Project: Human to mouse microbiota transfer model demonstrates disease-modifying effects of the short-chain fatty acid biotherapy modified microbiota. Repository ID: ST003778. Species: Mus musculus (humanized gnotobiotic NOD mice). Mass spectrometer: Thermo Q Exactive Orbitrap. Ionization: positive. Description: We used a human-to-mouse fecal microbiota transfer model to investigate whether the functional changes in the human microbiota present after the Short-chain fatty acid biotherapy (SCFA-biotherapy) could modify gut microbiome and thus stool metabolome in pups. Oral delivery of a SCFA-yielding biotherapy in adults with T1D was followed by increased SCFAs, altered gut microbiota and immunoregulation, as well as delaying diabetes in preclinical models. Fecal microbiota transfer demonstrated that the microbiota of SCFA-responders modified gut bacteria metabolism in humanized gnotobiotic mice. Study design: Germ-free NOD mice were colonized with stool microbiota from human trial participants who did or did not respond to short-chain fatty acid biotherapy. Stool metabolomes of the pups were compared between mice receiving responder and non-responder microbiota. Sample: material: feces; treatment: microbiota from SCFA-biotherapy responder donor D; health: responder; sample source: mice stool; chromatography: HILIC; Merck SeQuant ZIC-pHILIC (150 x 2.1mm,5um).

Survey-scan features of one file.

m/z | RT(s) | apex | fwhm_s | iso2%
265.1021 | 545 | 2.5e6 | 19 | -
306.1554 | 545 | 1.1e6 | 75 | -
352.1389 | 545 | 9.4e5 | 9 | -
388.2589 | 545 | 8.9e5 | 23 | -
357.1831 | 546 | 4.1e6 | 18 | -
296.1620 | 546 | 3.5e6 | 14 | -
354.2027 | 546 | 1.7e6 | 37 | -
330.1824 | 546 | 1.5e6 | 28 | -
337.1765 | 546 | 1.1e6 | 29 | -
118.0501 | 546 | 1.0e6 | 12 | -
304.1766 | 546 | 1.0e6 | 10 | -
289.2128 | 547 | 1.5e6 | 21 | -
388.1595 | 547 | 1.4e6 | 36 | -
168.1024 | 547 | 1.3e6 | 14 | -
278.1136 | 547 | 1.3e6 | 16 | -
126.0664 | 547 | 1.1e6 | 25 | -
233.0595 | 547 | 1.0e6 | 14 | -
253.1553 | 547 | 9.4e5 | 35 | -
246.0872 | 548 | 3.7e6 | 15 | -
408.1758 | 548 | 1.3e6 | 9 | -
371.1815 | 548 | 9.6e5 | 14 | -
293.1864 | 549 | 4.4e6 | 16 | -
176.1287 | 549 | 4.0e6 | 35 | -
247.1290 | 549 | 1.7e6 | 25 | -
240.1347 | 549 | 1.0e6 | 29 | -
295.1655 | 549 | 9.6e5 | 12 | -
387.2493 | 549 | 9.2e5 | 25 | -
222.0982 | 549 | 9.1e5 | 16 | -
189.1239 | 550 | 3.8e6 | 25 | -
203.0918 | 550 | 1.8e6 | 59 | -
232.0877 | 550 | 1.6e6 | 18 | -
338.1402 | 550 | 9.3e5 | 5 | -
350.1444 | 550 | 8.9e5 | 21 | -
340.1384 | 551 | 9.8e5 | 11 | -
297.1087 | 551 | 9.1e5 | 18 | -
159.0769 | 552 | 3.0e6 | 15 | -
318.1819 | 552 | 1.9e6 | 30 | -
212.1287 | 552 | 9.4e5 | 9 | -
236.0783 | 553 | 4.6e6 | 18 | -
467.2510 | 553 | 4.3e6 | 19 | -
362.2079 | 553 | 1.1e6 | 34 | -
221.1034 | 553 | 1.1e6 | 27 | -
285.1441 | 553 | 9.8e5 | 25 | -
352.2233 | 553 | 8.8e5 | 22 | -
338.1716 | 554 | 4.3e6 | 15 | -
274.1291 | 554 | 3.6e6 | 53 | -
308.1359 | 554 | 3.0e6 | 24 | -
218.1392 | 554 | 2.2e6 | 16 | -
185.0815 | 554 | 1.1e6 | 64 | -
216.0697 | 554 | 2.5e6 | 15 | -
220.1085 | 554 | 1.3e6 | 30 | -
280.2028 | 554 | 8.8e5 | 13 | -
336.1921 | 555 | 3.3e6 | 23 | -
313.1524 | 555 | 1.7e6 | 19 | -
556.1665 | 555 | 1.1e6 | 16 | -
362.1443 | 555 | 1.0e6 | 25 | -
275.1609 | 555 | 9.6e5 | 21 | -
146.0604 | 555 | 9.1e5 | 17 | -
213.0875 | 556 | 2.5e6 | 23 | -
349.1402 | 556 | 1.9e6 | 18 | -
371.1453 | 556 | 1.2e6 | 18 | -
523.2274 | 556 | 1.1e6 | 14 | -
381.1651 | 556 | 9.4e5 | 6 | -
262.0806 | 556 | 9.0e5 | 13 | -
284.1250 | 557 | 4.2e6 | 47 | -
409.1729 | 557 | 2.8e6 | 18 | -
263.1028 | 557 | 1.4e6 | 36 | -
356.1470 | 557 | 1.2e6 | 39 | -
359.1818 | 557 | 9.6e5 | 12 | -
154.0867 | 558 | 4.8e6 | 14 | -
99.0442 | 558 | 3.4e6 | 17 | -
406.2091 | 558 | 2.6e6 | 22 | -
257.1501 | 558 | 2.2e6 | 20 | -
220.0833 | 558 | 1.7e6 | 15 | -
484.2442 | 558 | 1.0e6 | 18 | -
378.1714 | 558 | 1.0e6 | 27 | -
386.1436 | 558 | 1.0e6 | 25 | -
169.0692 | 558 | 8.9e5 | 26 | -
275.0756 | 559 | 4.6e6 | 16 | -
326.1224 | 559 | 4.4e6 | 40 | -
286.1423 | 559 | 2.9e6 | 25 | -
269.1498 | 559 | 2.1e6 | 32 | -
198.1131 | 559 | 1.9e6 | 40 | -
364.1873 | 559 | 1.7e6 | 19 | -
142.0503 | 559 | 1.5e6 | 16 | -
232.0614 | 559 | 1.0e6 | 9 | -
322.1441 | 559 | 9.8e5 | 24 | -
143.0706 | 559 | 9.2e5 | 5 | -
172.1085 | 560 | 4.8e6 | 17 | -
218.0929 | 560 | 1.8e6 | 15 | -
366.2140 | 560 | 1.4e6 | 12 | -
177.0334 | 560 | 1.1e6 | 8 | -
379.2960 | 560 | 1.1e6 | 114 | -
141.0551 | 560 | 1.0e6 | 8 | -
142.0634 | 560 | 9.3e5 | 36 | -
254.1142 | 561 | 2.4e6 | 14 | -
276.1598 | 561 | 2.3e6 | 14 | -
291.1080 | 561 | 1.2e6 | 18 | -
395.2165 | 561 | 1.0e6 | 28 | -
216.1068 | 562 | 4.4e6 | 27 | -
111.0441 | 562 | 2.6e6 | 48 | -
168.0331 | 562 | 2.5e6 | 14 | -
324.1672 | 562 | 1.3e6 | 12 | -
394.1981 | 562 | 1.2e6 | 26 | -
199.1193 | 562 | 9.9e5 | 10 | -
364.2236 | 562 | 9.2e5 | 18 | -
148.0972 | 562 | 9.2e5 | 22 | -
223.1082 | 562 | 9.1e5 | 34 | -
188.0382 | 563 | 1.9e6 | 13 | -
126.0222 | 563 | 1.8e6 | 15 | -
374.2369 | 563 | 1.6e6 | 37 | -
227.1284 | 563 | 1.6e6 | 13 | -
138.0434 | 563 | 1.3e6 | 15 | -
285.1282 | 563 | 8.8e5 | 8 | -
450.1611 | 564 | 3.3e6 | 24 | -
252.1086 | 564 | 2.1e6 | 25 | -
267.1210 | 564 | 2.0e6 | 14 | -
282.1200 | 564 | 1.6e6 | 35 | -
251.1395 | 564 | 1.1e6 | 16 | -
318.1547 | 564 | 9.5e5 | 27 | -
241.0710 | 564 | 9.4e5 | 33 | -
321.1573 | 565 | 3.2e6 | 20 | -
110.0602 | 565 | 2.2e6 | 24 | -
320.1606 | 565 | 1.9e6 | 26 | -
215.0670 | 565 | 1.4e6 | 15 | -
178.1079 | 565 | 1.3e6 | 38 | -
336.1563 | 565 | 9.6e5 | 11 | -
277.0854 | 565 | 9.4e5 | 15 | -
245.1386 | 565 | 9.1e5 | 8 | -
209.1183 | 565 | 1.6e6 | 20 | -
209.0540 | 565 | 1.5e6 | 15 | -
326.1558 | 565 | 1.4e6 | 24 | -
334.1292 | 565 | 1.2e6 | 25 | -
241.1552 | 565 | 1.2e6 | 41 | -
187.1083 | 566 | 2.4e6 | 58 | -
397.1960 | 566 | 1.4e6 | 17 | -
303.1347 | 566 | 1.3e6 | 24 | -
394.1614 | 566 | 1.2e6 | 27 | -
383.1465 | 566 | 1.2e6 | 26 | -
367.1497 | 566 | 1.1e6 | 37 | -
225.1238 | 567 | 3.8e6 | 20 | -
696.5390 | 567 | 9.1e5 | 10 | -
309.0962 | 567 | 9.0e5 | 12 | -
174.0225 | 568 | 3.1e6 | 21 | -
387.1756 | 568 | 2.7e6 | 36 | -
314.1219 | 568 | 2.6e6 | 76 | -
113.0347 | 568 | 2.4e6 | 15 | -
334.0928 | 568 | 2.3e6 | 16 | -
186.1131 | 568 | 2.0e6 | 15 | -
206.1393 | 568 | 1.4e6 | 13 | -
100.0758 | 568 | 1.2e6 | 15 | -
196.0835 | 568 | 1.1e6 | 15 | -
228.1793 | 568 | 1.1e6 | 28 | -
199.0718 | 568 | 9.7e5 | 22 | -
152.0710 | 569 | 3.8e6 | 29 | -
126.0664 | 569 | 9.0e5 | 8 | -
224.1035 | 570 | 3.1e6 | 19 | -
245.1500 | 570 | 2.9e6 | 15 | -
295.1045 | 570 | 2.3e6 | 21 | -
355.1866 | 570 | 1.7e6 | 28 | -
167.0821 | 570 | 1.5e6 | 64 | -
455.1170 | 570 | 1.1e6 | 23 | -
233.0923 | 570 | 9.2e5 | 36 | -
407.1854 | 570 | 9.0e5 | 17 | -
396.1932 | 571 | 3.0e6 | 21 | -
320.1976 | 571 | 1.6e6 | 25 | -
341.1337 | 571 | 1.4e6 | 34 | -
198.0438 | 571 | 9.1e5 | 11 | -
224.1135 | 572 | 1.8e6 | 17 | -
264.1450 | 572 | 1.5e6 | 27 | -
225.0978 | 572 | 1.0e6 | 45 | -
244.0818 | 573 | 2.7e6 | 54 | -
229.1550 | 574 | 3.4e6 | 16 | -
376.1603 | 574 | 3.0e6 | 22 | -
246.0981 | 574 | 2.7e6 | 104 | -
250.1293 | 574 | 1.7e6 | 16 | -
381.1790 | 574 | 1.6e6 | 9 | -
310.1496 | 574 | 1.6e6 | 20 | -
376.1862 | 574 | 1.5e6 | 18 | -
233.1136 | 574 | 1.2e6 | 78 | -
261.1086 | 574 | 8.7e5 | 31 | -
468.2528 | 575 | 9.2e5 | 11 | -
169.0614 | 575 | 9.0e5 | 53 | -
348.1449 | 575 | 1.2e6 | 10 | -
120.0658 | 575 | 1.1e6 | 15 | -
291.1340 | 575 | 1.1e6 | 27 | -
350.1444 | 575 | 1.0e6 | 37 | -
400.1598 | 575 | 1.0e6 | 11 | -
378.1752 | 575 | 9.7e5 | 9 | -
295.2018 | 575 | 9.0e5 | 13 | -
586.1773 | 576 | 2.0e6 | 27 | -
683.2379 | 576 | 1.3e6 | 15 | -
350.2076 | 576 | 1.2e6 | 54 | -
313.1066 | 576 | 1.0e6 | 10 | -
329.1836 | 576 | 9.8e5 | 26 | -
317.2078 | 576 | 8.9e5 | 11 | -
309.1447 | 577 | 4.6e6 | 18 | -
214.1192 | 577 | 2.7e6 | 41 | -
238.0711 | 577 | 2.6e6 | 19 | -
481.3029 | 577 | 1.6e6 | 17 | -
829.1838 | 577 | 1.5e6 | 21 | -
166.0503 | 577 | 1.5e6 | 46 | -
235.1082 | 577 | 1.3e6 | 47 | -
392.1828 | 577 | 1.2e6 | 27 | -
275.1029 | 577 | 9.6e5 | 7 | -
186.0402 | 577 | 9.0e5 | 10 | -
292.1661 | 578 | 1.1e6 | 19 | -
436.1835 | 579 | 2.9e6 | 16 | -
250.0938 | 579 | 1.9e6 | 27 | -
374.2077 | 579 | 1.2e6 | 25 | -
207.0870 | 579 | 1.2e6 | 20 | -
172.0609 | 579 | 1.2e6 | 25 | -
310.1291 | 579 | 9.7e5 | 21 | -
266.1139 | 580 | 1.4e6 | 29 | -
247.0816 | 580 | 1.2e6 | 26 | -
241.0821 | 580 | 1.2e6 | 23 | -
178.0711 | 580 | 1.1e6 | 47 | -
378.1184 | 580 | 9.8e5 | 66 | -
380.1354 | 580 | 9.7e5 | 28 | -
238.0827 | 581 | 3.8e6 | 25 | -
270.1333 | 581 | 3.6e6 | 40 | -
246.1453 | 581 | 1.6e6 | 23 | -
100.0394 | 581 | 1.6e6 | 12 | -
299.1607 | 581 | 1.4e6 | 24 | -
170.0929 | 581 | 1.3e6 | 16 | -
117.0661 | 581 | 9.4e5 | 16 | -
294.1565 | 582 | 2.0e6 | 29 | -
217.0715 | 582 | 1.7e6 | 24 | -
331.1502 | 582 | 1.5e6 | 130 | -
278.0645 | 582 | 1.5e6 | 18 | -
249.0874 | 582 | 9.0e5 | 15 | -
370.1625 | 583 | 1.8e6 | 22 | -
525.2679 | 583 | 1.2e6 | 38 | -
227.0666 | 583 | 9.7e5 | 12 | -
290.1032 | 583 | 9.0e5 | 28 | -
203.1032 | 584 | 2.2e6 | 16 | -
286.0925 | 584 | 1.7e6 | 27 | -
114.0552 | 584 | 1.7e6 | 53 | -
254.1389 | 584 | 1.5e6 | 24 | -
324.1285 | 584 | 1.3e6 | 90 | -
235.0716 | 584 | 9.2e5 | 22 | -
250.1076 | 584 | 8.8e5 | 15 | -
239.1143 | 585 | 3.5e6 | 21 | -
210.1130 | 585 | 2.9e6 | 30 | -
231.1343 | 585 | 2.1e6 | 51 | -
330.2142 | 585 | 1.7e6 | 20 | -
141.1138 | 585 | 1.6e6 | 64 | -
346.1494 | 585 | 1.6e6 | 23 | -
212.1399 | 585 | 1.2e6 | 13 | -
300.1070 | 585 | 1.2e6 | 24 | -
372.1602 | 585 | 1.2e6 | 21 | -
310.1141 | 585 | 1.0e6 | 45 | -
264.0735 | 585 | 1.3e6 | 21 | -
416.1554 | 585 | 1.2e6 | 27 | -
234.0436 | 585 | 9.6e5 | 76 | -
279.1708 | 586 | 2.0e6 | 37 | -
328.1605 | 586 | 1.8e6 | 18 | -
344.1828 | 586 | 1.8e6 | 40 | -
138.0552 | 586 | 1.5e6 | 23 | -
377.1353 | 586 | 1.2e6 | 33 | -
344.1327 | 586 | 1.0e6 | 29 | -
421.1616 | 586 | 1.0e6 | 13 | -
239.1030 | 587 | 2.5e6 | 34 | -
259.0800 | 587 | 1.8e6 | 28 | -
799.1720 | 587 | 1.3e6 | 45 | -
243.0973 | 587 | 1.0e6 | 52 | -
318.1180 | 587 | 9.4e5 | 96 | -
292.1401 | 588 | 4.7e6 | 80 | -
260.1496 | 588 | 4.1e6 | 75 | -
175.0798 | 588 | 2.9e6 | 35 | -
171.1132 | 588 | 2.7e6 | 176 | -
191.1030 | 588 | 2.1e6 | 16 | -
245.0771 | 588 | 1.9e6 | 18 | -
168.0771 | 588 | 1.4e6 | 22 | -
265.1916 | 588 | 1.2e6 | 31 | -
491.2510 | 588 | 1.0e6 | 17 | -
194.1028 | 588 | 9.4e5 | 28 | -
154.0978 | 589 | 3.9e6 | 17 | -
237.1602 | 589 | 3.5e6 | 24 | -
337.1393 | 589 | 2.3e6 | 57 | -
137.0270 | 589 | 1.5e6 | 33 | -
171.0655 | 589 | 1.5e6 | 33 | -
149.0813 | 589 | 1.3e6 | 17 | -
134.0814 | 589 | 1.3e6 | 17 | -
338.2080 | 589 | 1.3e6 | 54 | -
358.1121 | 589 | 9.9e5 | 10 | -
461.2406 | 589 | 8.9e5 | 17 | -
297.1085 | 589 | 8.7e5 | 34 | -
154.0867 | 590 | 3.3e6 | 15 | -
183.0770 | 590 | 2.4e6 | 41 | -
314.1732 | 590 | 1.9e6 | 13 | -
293.1235 | 590 | 1.7e6 | 15 | -
175.1088 | 590 | 1.6e6 | 20 | -
345.1657 | 590 | 1.3e6 | 84 | -
196.1083 | 590 | 1.3e6 | 13 | -
206.1392 | 590 | 9.5e5 | 15 | -
209.0926 | 591 | 1.8e6 | 22 | -
113.0348 | 592 | 2.5e6 | 14 | -
166.1074 | 592 | 1.4e6 | 18 | -
187.0912 | 592 | 1.2e6 | 16 | -
280.1289 | 592 | 9.2e5 | 8 | -
454.2378 | 592 | 9.0e5 | 12 | -
164.0745 | 593 | 4.0e6 | 15 | -
276.1084 | 593 | 2.7e6 | 56 | -
256.1285 | 593 | 1.2e6 | 5 | -
371.1819 | 593 | 1.1e6 | 26 | -
118.0653 | 593 | 1.1e6 | 17 | -
315.1049 | 593 | 9.6e5 | 41 | -
410.1584 | 593 | 8.8e5 | 7 | -
149.0601 | 594 | 1.1e6 | 15 | -
358.1974 | 594 | 9.2e5 | 22 | -
228.1793 | 594 | 9.0e5 | 19 | -
383.1818 | 595 | 1.6e6 | 27 | -
439.2558 | 595 | 1.4e6 | 12 | -
129.1049 | 595 | 4.1e6 | 15 | -
311.1603 | 595 | 4.0e6 | 38 | -
167.0823 | 595 | 3.4e6 | 10 | -
270.1095 | 595 | 3.4e6 | 16 | -
294.1198 | 595 | 2.9e6 | 45 | -
167.0378 | 595 | 2.8e6 | 35 | -
277.1174 | 595 | 2.7e6 | 25 | -
161.0924 | 595 | 2.3e6 | 16 | -
282.1331 | 595 | 2.1e6 | 25 | -
332.1714 | 595 | 1.3e6 | 23 | -
284.1245 | 595 | 1.3e6 | 6 | -
388.1872 | 595 | 1.0e6 | 19 | -
131.0494 | 595 | 1.0e6 | 12 | -
201.1240 | 595 | 1.0e6 | 33 | -
414.1394 | 595 | 9.8e5 | 20 | -
208.0832 | 596 | 1.5e6 | 26 | -
103.0543 | 596 | 1.3e6 | 12 | -
348.1924 | 596 | 1.2e6 | 36 | -
316.1011 | 596 | 1.2e6 | 32 | -
427.2274 | 596 | 1.0e6 | 18 | -
207.0797 | 596 | 9.7e5 | 13 | -
232.1298 | 597 | 1.7e6 | 29 | -
291.1196 | 597 | 1.3e6 | 22 | -
399.1779 | 597 | 1.0e6 | 16 | -
439.1726 | 597 | 9.7e5 | 15 | -
202.1190 | 597 | 9.1e5 | 16 | -
369.1649 | 598 | 2.0e6 | 25 | -
542.3430 | 598 | 1.2e6 | 55 | -
211.1336 | 598 | 9.8e5 | 11 | -
209.1290 | 598 | 8.7e5 | 21 | -
358.1623 | 599 | 3.3e6 | 45 | -
239.1394 | 599 | 2.0e6 | 25 | -
450.1616 | 599 | 1.9e6 | 24 | -
320.1341 | 599 | 1.4e6 | 48 | -
150.0765 | 599 | 1.1e6 | 18 | -
296.0747 | 599 | 1.1e6 | 49 | -
126.0664 | 599 | 1.0e6 | 15 | -
264.0860 | 599 | 9.0e5 | 35 | -
193.0978 | 600 | 1.9e6 | 15 | -
175.1235 | 600 | 1.3e6 | 16 | -
451.2559 | 600 | 1.2e6 | 28 | -
410.1664 | 600 | 1.1e6 | 29 | -
206.0665 | 601 | 4.4e6 | 15 | -
426.2241 | 601 | 4.2e6 | 19 | -
190.0981 | 601 | 3.7e6 | 15 | -
230.9938 | 601 | 1.7e6 | 14 | -
341.1343 | 601 | 1.6e6 | 44 | -
252.9760 | 601 | 1.2e6 | 15 | -
229.1439 | 601 | 1.2e6 | 12 | -
247.1546 | 601 | 1.0e6 | 11 | -
238.0938 | 602 | 3.9e6 | 22 | -
274.0926 | 602 | 3.4e6 | 50 | -
172.1086 | 602 | 1.0e6 | 25 | -
127.0391 | 603 | 2.2e6 | 16 | -
421.3068 | 603 | 1.0e6 | 20 | -
189.0752 | 603 | 9.7e5 | 25 | -
252.0978 | 603 | 9.2e5 | 16 | -
199.1083 | 604 | 2.4e6 | 13 | -
266.1250 | 604 | 1.1e6 | 36 | -
159.1132 | 604 | 9.5e5 | 29 | -
198.1243 | 605 | 4.4e6 | 15 | -
186.1130 | 605 | 2.3e6 | 15 | -
291.1556 | 605 | 1.0e6 | 39 | -
145.0498 | 605 | 9.9e5 | 15 | -
383.1577 | 605 | 9.8e5 | 12 | -
129.0549 | 605 | 1.2e6 | 23 | -
357.1646 | 605 | 1.2e6 | 14 | -
395.1826 | 605 | 9.1e5 | 15 | -
313.1385 | 606 | 2.4e6 | 45 | -
354.2032 | 606 | 1.1e6 | 33 | -
147.0655 | 606 | 9.8e5 | 23 | -
356.0750 | 606 | 9.0e5 | 18 | -
184.0974 | 607 | 4.1e6 | 18 | -
282.0963 | 607 | 2.1e6 | 23 | -
263.1322 | 607 | 8.9e5 | 5 | -
195.0883 | 608 | 4.7e6 | 14 | -
304.1651 | 608 | 4.1e6 | 28 | -
478.2297 | 608 | 1.4e6 | 15 | -
138.0433 | 608 | 1.4e6 | 10 | -
541.3394 | 609 | 3.5e6 | 47 | -
352.1520 | 609 | 1.6e6 | 23 | -
415.1833 | 609 | 1.2e6 | 44 | -
267.0961 | 610 | 4.7e6 | 18 | -
243.0872 | 610 | 2.2e6 | 39 | -
251.1395 | 610 | 1.6e6 | 16 | -
217.0908 | 610 | 9.3e5 | 19 | -
